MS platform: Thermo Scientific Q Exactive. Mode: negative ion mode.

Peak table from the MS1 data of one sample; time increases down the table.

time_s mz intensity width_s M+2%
478 692.004 2.1e5 9 -
478 433.492 1.8e5 32 -
478 605.661 1.6e5 16 -
478 639.665 1.6e5 7 -
478 767.999 1.5e5 4 -
479 498.324 8.7e5 47 -
479 436.487 6.4e5 50 -
479 263.113 2.3e5 7 -
479 677.665 2.0e5 3 -
479 606.327 1.8e5 25 -
479 595.497 1.7e5 52 -
479 675.667 1.6e5 5 -
479 446.653 3.2e5 48 -
479 642.995 2.0e5 5 -
479 661.328 1.5e5 3 -
479 144.066 1.3e5 20 -
479 112.999 1.2e5 24 -
479 660.662 1.8e5 7 -
479 70.965 1.4e5 6 -
479 555.322 1.3e5 5 -
481 678.996 1.3e5 2 -
482 137.024 2.9e5 6 -
483 303.146 7.1e5 9 -
483 152.002 3.3e5 7 -
483 256.039 3.1e5 6 -
483 182.002 1.2e5 12 -
483 231.992 4.6e5 7 -
483 93.034 3.0e5 7 -
483 145.050 1.4e5 22 -
483 198.954 2.6e5 6 -
483 167.989 1.3e5 7 -
484 258.921 1.5e5 6 -
484 183.999 1.3e5 17 -
484 148.007 1.1e5 7 -
485 144.012 9.1e5 9 -
485 330.919 2.3e5 4 44
485 312.908 1.4e5 5 -
485 108.902 1.2e5 18 -
485 128.892 3.5e5 10 105
485 132.886 1.4e5 11 -
485 100.022 9.0e5 9 -
485 88.004 2.1e5 37 -
486 208.934 4.9e5 5 -
486 129.055 3.1e5 71 -
486 96.922 1.8e5 63 -
486 189.034 1.6e5 6 -
486 235.072 4.6e5 7 -
486 115.003 3.8e5 16 -
486 140.986 2.8e5 9 -
486 210.931 2.1e5 6 -
486 99.009 1.3e5 7 -
487 73.029 8.4e5 46 -
487 190.037 5.1e5 23 -
487 96.969 2.2e5 46 -
487 319.139 7.5e5 9 -
487 191.082 3.0e5 12 -
487 293.078 2.0e5 8 -
487 74.024 1.4e5 7 -
487 90.019 1.4e5 49 -
487 94.965 2.6e5 10 -
487 137.986 1.5e5 9 -
488 193.013 3.7e5 11 -
488 355.116 1.4e5 11 -
488 114.031 1.5e5 11 -
488 195.010 1.2e5 12 -
488 326.110 1.1e5 34 -
488 279.038 1.1e5 12 -
489 411.107 5.2e5 9 32
489 274.002 2.4e5 8 -
490 85.029 2.6e5 27 -
490 128.999 3.8e5 23 -
490 287.964 1.2e5 8 -
490 118.969 1.5e5 34 -
491 80.965 3.1e5 18 -
491 122.975 8.1e5 17 -
491 130.996 2.5e5 21 -
491 175.001 1.9e5 26 -
491 130.957 1.6e5 80 -
491 118.041 1.1e5 55 -
491 225.026 3.0e5 27 -
491 276.977 2.5e5 9 -
491 159.905 2.4e5 11 -
491 110.975 1.5e5 16 -
492 142.998 7.0e5 24 -
492 164.836 5.7e5 14 -
492 116.972 4.0e5 47 -
492 168.066 3.0e5 25 -
492 150.056 2.3e5 18 -
492 158.846 1.3e5 11 -
492 208.985 6.6e5 23 -
492 173.004 4.6e5 175 -
492 305.056 2.7e5 11 -
492 191.019 1.8e5 18 -
492 259.039 1.1e5 10 -
493 136.891 4.8e5 22 -
493 373.034 3.5e5 8 -
493 227.103 3.4e5 6 -
493 192.030 2.4e5 16 -
493 226.012 2.2e5 25 -
493 173.009 2.1e5 23 -
493 210.982 2.1e5 24 -
493 71.013 1.7e5 46 -
493 297.031 1.6e5 15 -
493 205.050 1.3e5 16 -
493 224.067 3.5e5 19 -
493 194.045 3.1e5 19 -
493 148.040 2.0e5 18 -
493 135.894 1.9e5 22 -
493 195.088 1.2e5 13 -
493 258.055 8.3e5 20 -
493 105.989 5.9e5 50 -
493 329.152 1.9e5 18 -
493 341.032 1.7e5 10 -
494 183.930 8.2e5 12 -
494 296.029 1.6e5 16 -
494 223.028 3.1e5 25 -
495 115.040 4.6e5 46 -
495 246.056 1.2e5 26 -
495 256.039 2.6e5 11 -
496 294.032 3.6e5 18 -
496 153.868 1.9e5 19 -
496 288.018 1.7e5 13 -
496 97.965 1.4e5 38 -
496 633.303 1.3e5 10 -
496 74.024 1.3e5 2 -
496 106.041 1.2e5 2 -
497 199.805 9.6e5 25 -
497 201.802 2.0e5 25 -
498 85.999 5.2e5 45 -
498 249.098 4.7e5 9 -
498 243.135 2.5e5 7 -
499 87.045 3.1e5 76 -
499 74.024 1.3e5 2 -
499 101.061 4.6e5 44 -
499 632.300 3.4e5 11 -
500 321.051 1.5e5 24 -
500 111.020 2.6e5 33 -
500 115.076 3.8e5 53 -
501 209.853 1.5e5 3 -
502 83.025 4.9e5 43 -
502 273.066 4.3e5 27 -
502 124.984 2.3e5 35 -
502 74.024 1.5e5 5 -
503 94.980 5.0e5 50 -
503 309.043 2.8e5 26 -
504 155.009 2.7e5 11 -
505 130.051 5.5e5 9 -
506 236.004 1.2e5 38 -
506 276.066 2.3e5 9 -
506 74.024 1.3e5 7 -
507 156.018 1.6e5 35 -
507 252.044 1.1e5 33 -
508 162.042 6.5e5 29 -
509 127.001 1.5e5 39 -
510 250.047 1.8e5 33 -
511 103.007 1.6e5 4 -
511 307.112 1.4e5 10 -
512 103.073 2.1e5 3 -
512 176.002 3.4e5 11 -
513 88.998 2.8e5 5 -
513 187.042 1.4e5 9 -
514 92.034 7.4e5 16 -
515 201.057 1.8e5 8 -
515 185.043 1.9e5 8 -
515 104.043 8.1e5 11 -
515 91.028 1.3e5 12 -
518 164.138 2.8e5 1 -
518 164.003 2.4e5 2 -
518 138.019 4.6e5 51 -
518 142.020 3.2e5 31 -
518 189.122 1.2e5 4 -
519 89.051 2.9e5 7 -
519 188.959 1.3e5 6 -
521 99.009 5.1e5 11 -
521 174.017 3.0e5 9 -
521 88.997 1.7e5 4 -
521 214.021 1.2e5 7 -
522 144.103 2.7e5 25 -
522 151.026 6.3e5 8 -
522 89.050 1.3e5 3 -
522 267.073 2.3e5 33 -
523 119.947 5.3e5 43 -
524 88.040 1.9e5 5 -
525 164.003 6.3e5 2 -
527 217.997 2.7e5 2 -
527 130.051 3.4e5 9 -
529 88.040 6.3e5 4 -
530 157.077 1.2e5 22 -
530 101.061 4.2e5 7 -
530 385.072 1.2e5 12 -
531 74.024 1.2e5 6 -
531 73.029 6.0e5 3 -
531 157.086 1.3e5 127 -
531 71.013 1.1e5 4 -
532 219.077 2.9e5 22 -
532 334.020 1.4e5 9 -
532 217.119 1.3e5 14 -
532 88.040 8.9e5 3 -
532 276.061 6.8e5 9 -
532 300.106 2.5e5 8 -
532 119.035 1.9e5 4 -
532 444.203 1.6e5 6 -
532 459.195 1.4e5 5 -
532 72.009 1.5e5 4 -
533 445.199 5.7e5 7 -
533 303.029 5.6e5 11 -
533 321.080 1.9e5 13 -
533 142.066 1.8e5 23 -
533 364.123 1.7e5 13 -
533 400.054 1.3e5 13 -
533 303.081 8.0e5 10 -
533 278.058 2.3e5 10 -
534 203.176 1.9e5 16 -
534 281.250 1.6e5 11 -
534 72.009 1.2e5 3 -
534 346.015 1.2e5 8 -
534 73.029 5.7e5 18 -
534 148.048 3.3e5 13 -
534 143.107 3.9e5 51 -
534 239.059 2.1e5 27 -
534 244.082 1.3e5 8 -
534 74.024 1.1e5 4 -
535 217.998 9.8e5 7 -
535 164.003 9.7e5 7 -
535 322.077 7.2e5 14 -
535 119.947 4.3e5 3 -
535 257.080 3.7e5 11 -
535 119.035 3.7e5 2 -
535 244.099 1.9e5 12 -
535 164.141 6.5e5 5 -
535 105.989 5.3e5 2 -
536 218.209 6.6e5 4 -
536 119.035 5.0e5 2 -
536 101.061 3.9e5 8 -
536 202.991 1.7e5 9 -
536 204.079 1.3e5 21 -
537 199.805 8.2e5 2 -
537 164.836 5.1e5 2 -
537 142.020 3.7e5 48 -
537 187.861 2.1e5 2 -
537 201.802 1.9e5 2 -
537 285.085 1.9e5 26 -
537 105.989 5.4e5 3 -
537 165.008 1.1e5 20 -
538 181.073 2.0e5 12 -
538 247.078 1.4e5 27 -
538 116.050 5.8e5 26 -
538 88.040 4.1e5 2 -
538 146.045 1.4e5 7 -
538 74.024 1.1e5 2 -
539 351.132 2.2e5 17 -
539 246.074 9.8e5 32 -
539 368.161 2.3e5 17 -
540 103.040 4.3e5 5 -
540 194.045 2.9e5 9 -
540 88.040 2.2e5 2 -
541 261.041 2.7e5 16 -
541 390.143 1.2e5 14 -
541 119.947 5.5e5 4 -
541 148.048 4.5e5 20 -
542 115.076 3.3e5 4 -
542 119.050 2.1e5 25 -
542 224.027 1.4e5 24 -
542 105.989 5.8e5 3 -
542 199.037 5.3e5 8 -
542 222.030 4.6e5 27 -
542 208.934 4.6e5 26 -
542 166.078 4.6e5 22 -
542 200.048 2.9e5 25 42
542 226.012 2.4e5 24 -
542 122.975 2.0e5 30 -
542 236.004 1.2e5 35 -
542 92.928 5.0e5 8 -
542 158.061 4.0e5 24 -
542 203.173 1.7e5 18 -
542 74.024 1.2e5 2 -
543 101.024 4.9e5 2 -
543 164.835 3.9e5 3 -
543 199.805 3.1e5 2 -
543 259.129 1.3e5 8 -
543 197.808 5.8e5 4 -
543 182.929 2.2e5 20 -
543 187.861 1.4e5 11 -
543 165.141 1.2e5 7 -
544 260.059 4.9e5 26 -
544 329.151 2.4e5 18 -
544 210.931 2.0e5 26 -
544 94.980 5.8e5 11 -
544 165.068 4.5e5 26 -
544 235.953 2.6e5 26 -
544 306.083 1.7e5 24 -
544 165.143 1.3e5 24 -
545 85.999 5.4e5 15 -
545 183.037 1.1e5 26 -
545 105.989 6.9e5 3 -
545 115.040 5.0e5 21 -
545 166.075 3.8e5 29 -
545 146.061 1.2e5 19 -
545 72.009 1.4e5 17 -
546 138.019 4.4e5 13 -
546 115.076 3.0e5 2 -
547 105.989 5.6e5 2 -
547 74.024 1.2e5 2 -
547 119.947 5.4e5 6 -
547 88.040 2.3e5 6 -
547 437.213 5.1e5 7 -
547 284.096 1.8e5 17 -
547 295.166 1.8e5 21 -
548 115.076 3.2e5 3 -
548 121.944 2.0e5 61 -
548 118.066 1.6e5 26 -
548 88.040 2.7e5 2 -
548 218.203 2.3e5 5 -
548 74.024 1.9e5 2 -
549 105.989 5.8e5 3 -
549 218.003 1.4e5 8 -
549 438.217 1.1e5 6 -
550 302.106 6.7e5 19 -
550 88.040 2.5e5 7 -
550 225.055 1.3e5 8 -
551 249.049 1.2e5 17 -
551 134.047 5.5e5 84 9
551 118.051 1.2e5 28 -
552 164.140 8.2e5 5 -
552 119.947 5.1e5 2 -
552 116.035 4.3e5 4 -
552 74.024 2.4e5 4 -
552 105.989 5.9e5 3 -
552 317.148 3.2e5 21 -
552 152.996 3.1e5 7 -
552 144.045 2.1e5 34 -
552 112.985 1.4e5 80 -
552 94.980 6.7e5 8 -
552 260.023 1.9e5 10 -
553 138.019 4.9e5 5 -
553 93.046 2.8e5 8 -
553 137.035 4.9e5 9 -
553 83.025 4.5e5 7 -
554 119.947 5.5e5 2 -
554 167.013 4.1e5 7 -
554 191.019 2.3e5 27 -
554 101.024 4.1e5 55 -
555 200.023 2.4e5 23 -
555 271.047 2.1e5 12 -
555 83.025 4.9e5 2 -
555 164.006 3.3e5 5 -
555 209.949 6.6e5 20 -
555 130.132 6.4e5 3 -
555 202.025 2.9e5 29 -
555 278.000 1.8e5 21 -
555 250.981 1.5e5 22 -
555 146.024 1.2e5 93 -
556 130.051 8.9e5 8 -
556 115.040 3.7e5 2 -
556 196.994 1.5e5 20 -
557 119.947 5.4e5 4 -
557 215.103 3.4e5 8 -
557 180.981 1.7e5 8 -
557 85.999 6.2e5 13 -
557 172.957 2.3e5 19 -
557 175.001 2.1e5 26 -
557 83.025 5.0e5 2 -
557 71.013 1.3e5 33 -
557 190.051 1.1e5 18 -
557 105.989 6.2e5 1 -
557 124.984 2.9e5 23 -
557 190.036 2.2e5 15 -
558 217.003 3.4e5 30 -
558 141.070 1.2e5 18 -
558 74.024 8.7e5 9 -
558 248.054 1.2e5 16 -
558 350.084 2.6e5 8 -
558 139.984 1.4e5 17 -
558 95.025 1.2e5 23 -
559 224.165 4.2e5 20 -
559 215.014 1.6e5 16 -
559 120.016 1.3e5 17 -
559 105.989 5.8e5 10 -
559 119.947 5.3e5 2 -
559 336.148 2.2e5 11 -
559 165.022 1.4e5 16 -
559 285.157 1.3e5 7 -
559 288.085 1.2e5 8 -
559 215.065 3.6e5 9 -
559 173.008 1.8e5 26 -
560 283.163 8.6e5 10 -
560 138.019 5.2e5 52 -
560 188.046 4.8e5 12 29
560 103.040 4.5e5 23 -
560 87.020 1.8e5 13 -
560 338.164 1.4e5 10 -
560 175.984 1.4e5 18 -
560 414.245 1.4e5 6 -
560 356.171 1.3e5 12 -
560 150.001 1.1e5 7 -
560 85.999 5.9e5 10 -
560 154.947 1.3e5 24 -
560 173.004 5.1e5 27 -
560 168.066 4.0e5 21 -
560 343.172 2.3e5 8 -
